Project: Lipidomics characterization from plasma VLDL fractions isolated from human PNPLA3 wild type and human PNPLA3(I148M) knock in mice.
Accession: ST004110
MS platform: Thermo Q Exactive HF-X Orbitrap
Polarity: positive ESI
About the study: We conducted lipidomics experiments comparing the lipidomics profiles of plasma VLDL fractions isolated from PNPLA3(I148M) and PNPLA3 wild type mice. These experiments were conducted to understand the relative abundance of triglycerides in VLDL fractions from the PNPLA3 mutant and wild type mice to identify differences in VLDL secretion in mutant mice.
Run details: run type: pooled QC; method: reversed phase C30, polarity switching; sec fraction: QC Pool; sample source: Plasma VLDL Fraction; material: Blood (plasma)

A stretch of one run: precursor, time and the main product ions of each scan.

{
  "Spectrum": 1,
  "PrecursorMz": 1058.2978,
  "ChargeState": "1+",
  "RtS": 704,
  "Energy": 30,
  "peaks": {"355.0688": 100,"359.0273": 83,"285.0090": 71,"299.0609": 70,"91.0577": 63,"73.0473": 61,"167.0551": 36,"149.0446": 21,"223.0632": 19,"239.0943": 19}
}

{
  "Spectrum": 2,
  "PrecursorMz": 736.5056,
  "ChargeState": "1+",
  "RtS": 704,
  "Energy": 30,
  "peaks": {"74.0969": 100,"211.9837": 18,"495.2644": 18,"551.3264": 9,"74.0605": 4,"211.9942": 3,"184.0730": 3,"433.0143": 2,"281.9645": 2,"667.5467": 2}
}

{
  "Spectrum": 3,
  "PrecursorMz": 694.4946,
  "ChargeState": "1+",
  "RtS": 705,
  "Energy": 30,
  "peaks": {"495.2647": 100,"551.3273": 54,"439.2019": 17,"607.3887": 9,"495.3060": 5,"57.0704": 3,"55.0284": 3,"238.8578": 3,"588.0578": 2,"556.3585": 2}
}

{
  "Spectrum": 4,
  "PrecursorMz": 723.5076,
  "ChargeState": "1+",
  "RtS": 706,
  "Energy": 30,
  "peaks": {"495.2646": 100,"60.0814": 37,"551.3271": 31,"439.2031": 18,"496.2678": 13,"59.0610": 9,"552.3308": 8,"699.8753": 6,"57.0705": 5,"55.0283": 5}
}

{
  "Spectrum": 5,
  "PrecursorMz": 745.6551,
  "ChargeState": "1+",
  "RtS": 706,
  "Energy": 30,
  "peaks": {"83.0608": 100,"384.3250": 16,"401.3516": 7}
}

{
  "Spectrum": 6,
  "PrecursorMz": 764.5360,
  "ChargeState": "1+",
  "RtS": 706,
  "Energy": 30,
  "peaks": {"102.0915": 100,"184.0730": 13,"101.1075": 5,"403.3441": 4,"581.5102": 4,"498.5952": 4,"102.1279": 4,"383.8311": 4,"496.6592": 4,"287.2531": 4}
}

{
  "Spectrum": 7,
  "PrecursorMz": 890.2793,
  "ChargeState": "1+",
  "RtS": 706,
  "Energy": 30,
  "peaks": {"225.0426": 100,"299.0604": 69,"355.0692": 67,"91.0578": 29,"285.0087": 27,"73.0474": 26,"359.0282": 24,"701.0659": 20,"167.0550": 18,"807.7540": 16}
}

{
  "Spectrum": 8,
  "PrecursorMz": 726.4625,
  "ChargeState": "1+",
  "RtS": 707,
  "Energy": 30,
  "peaks": {"685.4343": 100,"91.0577": 6,"73.0474": 5,"381.3836": 5,"167.0553": 5,"698.9612": 4,"149.0447": 3,"619.9473": 3,"540.4945": 3,"341.9817": 3}
}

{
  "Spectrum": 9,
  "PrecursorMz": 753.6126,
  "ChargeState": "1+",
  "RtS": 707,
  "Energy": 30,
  "peaks": {"184.0730": 100,"86.0968": 5}
}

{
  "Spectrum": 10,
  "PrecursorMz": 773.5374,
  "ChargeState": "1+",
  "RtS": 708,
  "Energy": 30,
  "peaks": {"111.0918": 100,"184.0732": 7,"213.0518": 7,"86.0969": 2}
}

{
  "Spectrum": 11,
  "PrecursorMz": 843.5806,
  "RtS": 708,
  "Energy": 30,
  "peaks": {"146.9814": 100,"86.0968": 24,"592.5282": 22,"699.4963": 10,"184.0728": 9,"570.5443": 7,"584.9621": 6,"702.4832": 6,"761.9980": 6,"837.0766": 5}
}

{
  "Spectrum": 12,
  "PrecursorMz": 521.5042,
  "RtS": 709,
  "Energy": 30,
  "peaks": {"521.5032": 100,"69.0453": 62,"211.2230": 30,"211.2358": 25,"356.0969": 6,"155.1353": 6,"486.1505": 6,"113.1536": 5,"407.9220": 5}
}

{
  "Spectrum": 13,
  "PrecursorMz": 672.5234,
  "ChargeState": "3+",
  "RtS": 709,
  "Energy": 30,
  "peaks": {"359.0274": 100,"361.0251": 92,"360.0290": 46,"177.1119": 33,"431.0864": 32,"302.5528": 31,"357.0672": 31,"239.0949": 30,"355.0686": 29,"225.0426": 29}
}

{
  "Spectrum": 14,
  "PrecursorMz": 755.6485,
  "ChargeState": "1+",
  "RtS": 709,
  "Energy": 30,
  "peaks": {"184.0730": 100,"185.0765": 26,"186.0772": 10,"86.0968": 5}
}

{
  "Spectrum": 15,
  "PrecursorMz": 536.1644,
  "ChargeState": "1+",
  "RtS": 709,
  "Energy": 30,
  "peaks": {"299.0611": 100,"69.0453": 65,"167.0554": 50,"281.0497": 34,"212.0088": 33,"162.0522": 33,"184.2114": 31,"177.8163": 30,"378.2457": 28,"252.0622": 28}
}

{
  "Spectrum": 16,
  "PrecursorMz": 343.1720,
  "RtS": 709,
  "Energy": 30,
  "peaks": {"163.0750": 100,"105.0337": 39,"343.1724": 31,"283.1147": 26,"301.1257": 23,"241.0679": 21,"73.9189": 13,"336.8920": 11,"286.7764": 10,"88.0543": 9}
}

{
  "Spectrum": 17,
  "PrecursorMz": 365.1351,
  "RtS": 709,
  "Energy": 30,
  "peaks": {"211.0354": 100,"211.0483": 89,"365.1349": 58,"186.0690": 17,"151.0960": 16,"58.0813": 16,"124.8465": 16}
}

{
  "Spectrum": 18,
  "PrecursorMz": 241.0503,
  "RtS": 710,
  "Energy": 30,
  "peaks": {"177.0083": 100,"241.0503": 84,"58.0217": 19,"147.9013": 18,"231.9137": 17,"112.9659": 17}
}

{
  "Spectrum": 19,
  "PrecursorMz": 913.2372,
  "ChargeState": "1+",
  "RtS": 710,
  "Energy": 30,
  "peaks": {"91.0576": 100,"73.0472": 63,"357.0664": 57,"355.0685": 43,"358.0663": 43,"299.0609": 42,"287.0057": 40,"361.0254": 37,"701.1290": 34,"223.0628": 27}
}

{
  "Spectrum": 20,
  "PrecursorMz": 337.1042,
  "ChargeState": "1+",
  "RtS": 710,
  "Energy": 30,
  "peaks": {"337.1037": 100,"214.0653": 26,"214.0769": 23,"56.9112": 13,"84.9493": 11,"89.8742": 10,"215.8805": 10}
}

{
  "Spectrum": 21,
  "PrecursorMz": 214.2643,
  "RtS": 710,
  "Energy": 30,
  "peaks": {"191.0235": 100,"181.7894": 21,"157.9738": 21,"161.9594": 21,"172.8146": 20,"95.0854": 19,"192.0270": 18}
}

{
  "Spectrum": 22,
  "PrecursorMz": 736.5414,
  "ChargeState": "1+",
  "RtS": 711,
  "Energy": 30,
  "peaks": {"74.0969": 100,"495.2655": 17,"551.3261": 7,"698.9046": 4,"352.7461": 3,"176.0525": 3,"720.4490": 3,"395.8557": 3,"333.3749": 3,"398.9474": 3}
}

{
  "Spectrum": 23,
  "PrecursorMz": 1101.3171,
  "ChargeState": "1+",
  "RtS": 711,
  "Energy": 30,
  "peaks": {"704.6790": 100,"334.3732": 78,"1012.8583": 70,"800.8380": 64,"1004.1520": 64,"329.3646": 60,"440.3369": 59,"736.0542": 57,"328.3932": 56,"191.2024": 53}
}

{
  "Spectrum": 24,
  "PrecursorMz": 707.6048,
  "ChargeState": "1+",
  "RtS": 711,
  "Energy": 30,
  "peaks": {"707.6043": 100,"319.8701": 1,"556.5736": 1,"447.3711": 1,"553.1882": 1,"177.1169": 1,"181.1161": 1}
}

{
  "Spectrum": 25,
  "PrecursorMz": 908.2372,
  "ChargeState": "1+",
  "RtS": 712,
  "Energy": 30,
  "peaks": {"355.0689": 100,"359.0273": 70,"285.0088": 69,"299.0609": 67,"91.0577": 53,"73.0473": 43,"223.0631": 33,"225.0424": 22,"167.0551": 18,"281.0504": 11}
}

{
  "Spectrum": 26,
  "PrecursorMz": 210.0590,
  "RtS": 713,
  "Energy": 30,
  "peaks": {"168.0764": 100,"193.1331": 13,"205.0913": 12,"127.0379": 12,"204.8940": 12}
}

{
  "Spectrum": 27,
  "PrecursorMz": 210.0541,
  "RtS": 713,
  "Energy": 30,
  "peaks": {"168.0765": 100,"160.0760": 13,"100.9924": 12,"203.9196": 12}
}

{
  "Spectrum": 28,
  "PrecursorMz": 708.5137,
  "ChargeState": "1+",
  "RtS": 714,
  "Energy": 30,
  "peaks": {"495.2646": 100,"551.3273": 53,"439.2028": 17,"607.3892": 13,"704.3071": 4,"495.3067": 4,"57.0705": 3,"704.2461": 3,"451.8699": 3,"521.1030": 3}
}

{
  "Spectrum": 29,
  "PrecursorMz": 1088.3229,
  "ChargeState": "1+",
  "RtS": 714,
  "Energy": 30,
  "peaks": {"355.0686": 100,"146.9815": 93,"705.3029": 75,"91.0575": 65,"299.0609": 62,"167.0550": 57,"359.0273": 56,"756.2183": 47,"832.3150": 47,"582.9886": 45}
}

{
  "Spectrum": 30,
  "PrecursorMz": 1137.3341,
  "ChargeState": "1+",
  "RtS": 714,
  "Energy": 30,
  "peaks": {"83.0608": 100,"705.3452": 5,"671.2505": 3,"825.3207": 2,"285.2606": 2,"634.9033": 2,"1078.7572": 2,"484.4924": 2,"587.3039": 2,"287.7365": 2}
}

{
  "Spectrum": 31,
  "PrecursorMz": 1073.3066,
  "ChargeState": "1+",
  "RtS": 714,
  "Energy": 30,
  "peaks": {"355.0690": 100,"359.0274": 87,"285.0089": 78,"299.0609": 63,"356.0694": 48,"360.0278": 38,"91.0577": 38,"286.0088": 24,"167.0551": 24,"149.0446": 22}
}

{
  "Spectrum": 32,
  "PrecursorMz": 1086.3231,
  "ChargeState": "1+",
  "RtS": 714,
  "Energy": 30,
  "peaks": {"359.0278": 100,"355.0692": 86,"299.0609": 68,"285.0090": 54,"91.0577": 42,"698.9879": 41,"880.7227": 37,"767.3677": 36,"86.0967": 36,"990.6359": 36}
}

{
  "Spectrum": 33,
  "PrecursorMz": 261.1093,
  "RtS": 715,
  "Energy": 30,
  "peaks": {"261.1093": 100,"173.0806": 9,"176.1705": 8,"161.9595": 8,"129.8924": 7,"156.9560": 7,"135.8790": 6}
}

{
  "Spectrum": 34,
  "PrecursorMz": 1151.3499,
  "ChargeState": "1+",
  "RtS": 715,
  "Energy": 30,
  "peaks": {"97.0763": 100,"146.9817": 11,"704.3912": 8,"592.5285": 5,"86.0968": 5,"630.5014": 4,"492.2767": 4,"418.7373": 4,"399.1990": 4,"819.1614": 4}
}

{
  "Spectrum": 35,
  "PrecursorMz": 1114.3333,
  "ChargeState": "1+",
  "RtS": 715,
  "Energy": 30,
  "peaks": {"359.0269": 100,"285.0093": 94,"704.3969": 51,"91.0577": 49,"299.0610": 41,"355.0683": 40,"167.0549": 33,"190.1472": 32,"1090.4124": 31,"1005.4169": 30}
}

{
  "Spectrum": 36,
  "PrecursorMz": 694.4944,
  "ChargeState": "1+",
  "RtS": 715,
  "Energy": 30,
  "peaks": {"495.2648": 100,"551.3271": 51,"439.2017": 11,"607.3946": 9,"495.2268": 7,"675.8566": 5,"565.0168": 5,"622.6478": 5,"151.8555": 4,"455.8411": 4}
}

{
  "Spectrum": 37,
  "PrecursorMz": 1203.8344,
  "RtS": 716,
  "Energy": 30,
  "peaks": {"146.9812": 100,"480.8966": 84,"264.1075": 75,"819.0128": 74,"555.9307": 65,"818.0728": 63,"163.0245": 57,"167.2009": 56}
}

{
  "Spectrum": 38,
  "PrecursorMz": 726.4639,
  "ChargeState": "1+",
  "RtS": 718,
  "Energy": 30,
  "peaks": {"685.4340": 100,"210.0908": 73,"73.0472": 14,"91.0577": 11,"381.3839": 10,"385.3290": 10,"239.0952": 9,"100.1125": 8,"355.0696": 7,"299.0613": 7}
}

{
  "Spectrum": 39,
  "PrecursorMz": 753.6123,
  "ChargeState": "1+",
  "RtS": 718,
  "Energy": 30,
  "peaks": {"184.0730": 100,"86.0968": 5}
}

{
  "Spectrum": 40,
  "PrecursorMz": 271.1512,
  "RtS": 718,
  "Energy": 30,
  "peaks": {"271.1508": 100,"229.1047": 15,"167.1040": 10,"211.0935": 7,"164.8307": 5,"162.0200": 5,"89.9832": 5}
}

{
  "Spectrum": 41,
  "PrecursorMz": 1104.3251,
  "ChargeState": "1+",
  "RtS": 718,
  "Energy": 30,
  "peaks": {"704.5938": 100,"544.7877": 83,"649.8108": 80,"704.6664": 77,"540.3764": 77,"389.3549": 72,"297.2990": 69,"120.9521": 67,"600.5262": 67,"200.8118": 66}
}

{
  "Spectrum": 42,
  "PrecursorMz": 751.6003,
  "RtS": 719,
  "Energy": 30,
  "peaks": {"184.0730": 100,"86.0967": 5,"88.0759": 3,"57.0705": 2,"71.0861": 2}
}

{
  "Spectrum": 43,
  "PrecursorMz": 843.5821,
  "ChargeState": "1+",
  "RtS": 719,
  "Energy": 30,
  "peaks": {"146.9816": 100,"592.5276": 34,"86.0967": 32,"570.5443": 23,"700.6826": 9,"184.0731": 9,"152.8531": 6,"307.1483": 6,"663.2337": 6,"258.2760": 6}
}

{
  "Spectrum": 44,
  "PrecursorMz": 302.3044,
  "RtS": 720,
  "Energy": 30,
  "peaks": {"302.3047": 100,"140.0341": 8,"284.7900": 6,"261.1077": 5,"77.0630": 5}
}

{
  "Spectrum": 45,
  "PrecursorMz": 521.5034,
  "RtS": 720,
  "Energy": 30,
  "peaks": {"521.5033": 100,"69.0452": 60,"211.8059": 26,"211.7928": 24,"307.1603": 6,"68.0378": 6,"430.9803": 6,"360.0155": 5,"350.1696": 5,"170.1205": 5}
}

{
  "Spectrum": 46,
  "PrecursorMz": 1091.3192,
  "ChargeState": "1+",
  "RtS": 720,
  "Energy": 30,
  "peaks": {"211.0380": 100,"876.6802": 9,"215.7468": 9,"121.9580": 9,"183.9616": 9,"82.1052": 9,"204.1495": 9}
}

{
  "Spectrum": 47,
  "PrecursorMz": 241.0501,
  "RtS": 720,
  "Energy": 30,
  "peaks": {"241.0503": 100,"177.0081": 70,"162.9924": 13,"229.8964": 9,"129.0948": 8,"53.0345": 8,"161.8998": 8,"55.0552": 8,"145.1296": 8,"62.9822": 8}
}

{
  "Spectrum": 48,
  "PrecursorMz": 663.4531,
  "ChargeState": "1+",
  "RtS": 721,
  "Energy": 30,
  "peaks": {"495.2646": 100,"439.2022": 33,"551.3274": 17,"381.3829": 12,"383.1396": 5,"100.1124": 4,"57.0705": 3,"364.3566": 3,"55.0282": 3}
}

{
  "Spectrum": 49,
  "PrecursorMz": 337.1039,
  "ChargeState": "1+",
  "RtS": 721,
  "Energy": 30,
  "peaks": {"337.1039": 100,"214.4848": 24,"214.4727": 21,"302.5506": 10,"219.3502": 10,"59.7988": 9,"66.8726": 9,"94.3648": 9,"242.6250": 9,"260.8154": 9}
}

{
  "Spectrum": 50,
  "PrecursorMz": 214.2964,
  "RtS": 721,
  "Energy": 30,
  "peaks": {"191.0234": 100,"95.0860": 24,"164.0334": 24,"119.9508": 21,"191.0152": 20,"150.8339": 18}
}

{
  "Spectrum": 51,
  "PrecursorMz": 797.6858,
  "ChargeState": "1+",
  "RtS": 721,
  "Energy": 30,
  "peaks": {"184.0730": 100,"97.0763": 88,"185.0765": 9,"86.0969": 5}
}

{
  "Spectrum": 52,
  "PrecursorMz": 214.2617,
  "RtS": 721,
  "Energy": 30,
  "peaks": {"191.0235": 100,"95.0857": 22,"132.9064": 14,"60.9474": 14,"61.9860": 14}
}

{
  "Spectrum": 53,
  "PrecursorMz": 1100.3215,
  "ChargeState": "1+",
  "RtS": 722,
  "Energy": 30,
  "peaks": {"355.0692": 100,"301.6729": 76,"1014.8052": 75,"370.8925": 73,"81.9437": 68,"438.4431": 59,"323.6895": 56,"115.8491": 55,"119.0579": 54}
}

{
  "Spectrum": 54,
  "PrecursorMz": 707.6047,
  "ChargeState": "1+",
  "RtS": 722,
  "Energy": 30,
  "peaks": {"707.6046": 100,"516.2571": 1,"690.1781": 1,"233.0070": 1,"139.0259": 1,"163.1597": 1,"86.9662": 1,"179.9806": 1}
}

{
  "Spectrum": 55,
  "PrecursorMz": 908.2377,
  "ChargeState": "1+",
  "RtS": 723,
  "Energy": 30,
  "peaks": {"355.0692": 100,"299.0611": 71,"359.0277": 70,"285.0090": 66,"91.0577": 51,"73.0473": 42,"223.0633": 31,"225.0426": 19,"167.0553": 18,"281.0506": 11}
}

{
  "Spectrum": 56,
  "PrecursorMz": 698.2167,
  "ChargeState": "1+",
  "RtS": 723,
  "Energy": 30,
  "peaks": {"161.9990": 100,"255.9345": 93,"579.6466": 90,"361.3980": 89,"482.9559": 85,"666.8182": 83,"60.9429": 82,"336.1075": 81,"388.4353": 79,"484.4247": 76}
}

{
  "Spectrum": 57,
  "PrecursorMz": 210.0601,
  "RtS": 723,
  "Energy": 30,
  "peaks": {"168.0765": 100,"59.0497": 19,"87.8714": 12}
}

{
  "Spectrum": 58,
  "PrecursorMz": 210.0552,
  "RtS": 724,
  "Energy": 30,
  "peaks": {"168.0764": 100,"154.0188": 21,"128.0764": 19,"161.8018": 19,"203.9917": 18,"50.9540": 18,"94.9457": 17}
}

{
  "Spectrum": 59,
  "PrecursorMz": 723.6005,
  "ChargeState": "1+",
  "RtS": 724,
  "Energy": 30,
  "peaks": {"723.5993": 100,"495.2650": 5,"60.0814": 3,"551.3288": 2,"59.0610": 1,"699.1199": 1,"439.2030": 1,"500.9984": 1,"699.0621": 1,"133.0859": 1}
}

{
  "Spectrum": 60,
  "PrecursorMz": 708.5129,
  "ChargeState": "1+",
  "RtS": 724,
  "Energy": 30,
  "peaks": {"495.2649": 100,"551.3277": 39,"439.2025": 12,"607.3897": 8,"623.2033": 4,"702.2299": 4,"58.9060": 4,"100.9155": 4,"197.0331": 3,"178.8143": 3}
}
